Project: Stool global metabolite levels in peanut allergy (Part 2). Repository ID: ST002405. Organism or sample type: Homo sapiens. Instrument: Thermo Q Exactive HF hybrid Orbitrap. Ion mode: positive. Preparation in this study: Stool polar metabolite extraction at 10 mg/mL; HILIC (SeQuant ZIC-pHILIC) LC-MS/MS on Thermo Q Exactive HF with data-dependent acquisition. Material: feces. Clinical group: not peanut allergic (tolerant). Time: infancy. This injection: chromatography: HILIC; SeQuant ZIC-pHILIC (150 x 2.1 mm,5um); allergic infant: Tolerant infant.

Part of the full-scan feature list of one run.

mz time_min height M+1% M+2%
219.0871 6.19 2.9e5 - -
213.0873 6.19 2.7e5 - -
254.1238 6.19 2.2e5 - -
220.1769 6.19 2.1e5 - -
214.0909 6.19 2.0e5 - -
101.0796 6.19 2.0e5 - -
191.1280 6.19 1.3e5 - -
112.0510 6.19 1.2e5 - -
489.1719 6.19 8.8e4 - -
262.1173 6.19 8.5e4 - -
186.0765 6.22 4.8e5 - -
151.0618 6.22 4.7e5 - -
118.0868 6.22 2.9e5 - -
234.0771 6.22 2.4e5 - -
209.1025 6.22 2.0e5 - -
218.1030 6.22 1.9e5 - -
134.0274 6.22 1.7e5 - -
435.2548 6.22 1.2e5 - -
282.1437 6.22 1.1e5 - -
76.0400 6.22 9.3e4 - -
202.2283 6.22 8.5e4 - -
178.0536 6.24 5.8e5 - -
81.0454 6.24 1.7e5 - -
142.0868 6.24 1.2e5 - -
153.0585 6.24 1.1e5 - -
467.1855 6.24 8.9e4 - -
123.0409 6.24 8.2e4 - -
220.0598 6.26 2.6e5 - -
245.1124 6.26 2.3e5 - -
204.0871 6.26 1.8e5 - -
139.0182 6.26 1.4e5 - -
358.1688 6.26 1.1e5 - -
363.1239 6.26 1.1e5 - -
209.0648 6.26 1.1e5 - -
323.1320 6.26 1.0e5 - -
189.0736 6.26 9.0e4 - -
105.0429 6.26 9.0e4 - -
97.0403 6.26 8.8e4 - -
220.1355 6.29 3.7e5 - -
139.0505 6.29 2.8e5 - -
252.0876 6.29 1.1e5 - -
303.0669 6.29 1.1e5 - -
155.1069 6.29 8.7e4 - -
156.0658 6.31 4.4e5 - -
264.1448 6.31 4.0e5 - -
167.0918 6.31 2.2e5 - -
146.0602 6.31 2.2e5 - -
243.1041 6.31 2.2e5 - -
479.1350 6.31 1.9e5 - -
363.1277 6.31 1.1e5 - -
358.1721 6.31 9.8e4 - -
102.0556 6.31 8.6e4 - -
231.0843 6.33 5.9e5 - -
203.1029 6.33 4.7e5 - -
245.1137 6.33 2.4e5 - -
241.1169 6.33 1.8e5 - -
298.1147 6.33 1.8e5 - -
298.1116 6.33 1.6e5 - -
182.0817 6.33 1.5e5 - -
290.1694 6.33 1.4e5 - -
204.1229 6.33 9.8e4 - -
303.0700 6.33 8.1e4 - -
223.1075 6.35 1.5e5 - -
461.2080 6.35 1.2e5 - -
261.1626 6.35 1.0e5 - -
202.2280 6.35 8.2e4 - -
226.1188 6.37 2.6e5 - -
253.1516 6.37 1.3e5 - -
184.0973 6.37 1.3e5 - -
130.0657 6.37 9.7e4 - -
202.1077 6.39 4.5e5 12 -
265.1517 6.39 2.2e5 37 -
288.1241 6.39 2.0e5 23 23
288.1215 6.39 2.0e5 23 23
479.1400 6.39 1.8e5 25 -
90.0920 6.39 1.2e5 - -
245.0944 6.39 8.6e4 - -
438.2472 6.39 8.6e4 - -
110.0716 6.39 8.5e4 - -
247.1114 6.41 4.8e5 14 -
265.1492 6.41 3.0e5 - -
253.0665 6.41 1.7e5 - -
164.0671 6.41 1.3e5 - -
136.0904 6.41 1.2e5 - -
434.2429 6.41 1.1e5 - -
182.0818 6.43 1.2e5 - -
155.0821 6.43 8.9e4 - -
588.1741 6.43 8.5e4 - -
163.1161 6.46 3.2e5 - -
137.0592 6.46 2.5e5 - -
229.0677 6.46 1.9e5 - -
253.0686 6.46 1.9e5 - -
290.1723 6.46 1.6e5 - -
209.1026 6.46 1.4e5 - -
505.2917 6.46 1.4e5 36 -
253.1193 6.46 1.4e5 - -
164.0922 6.46 1.0e5 - -
207.0867 6.46 1.0e5 - -
190.0712 6.46 9.4e4 - -
194.1395 6.46 8.9e4 - -
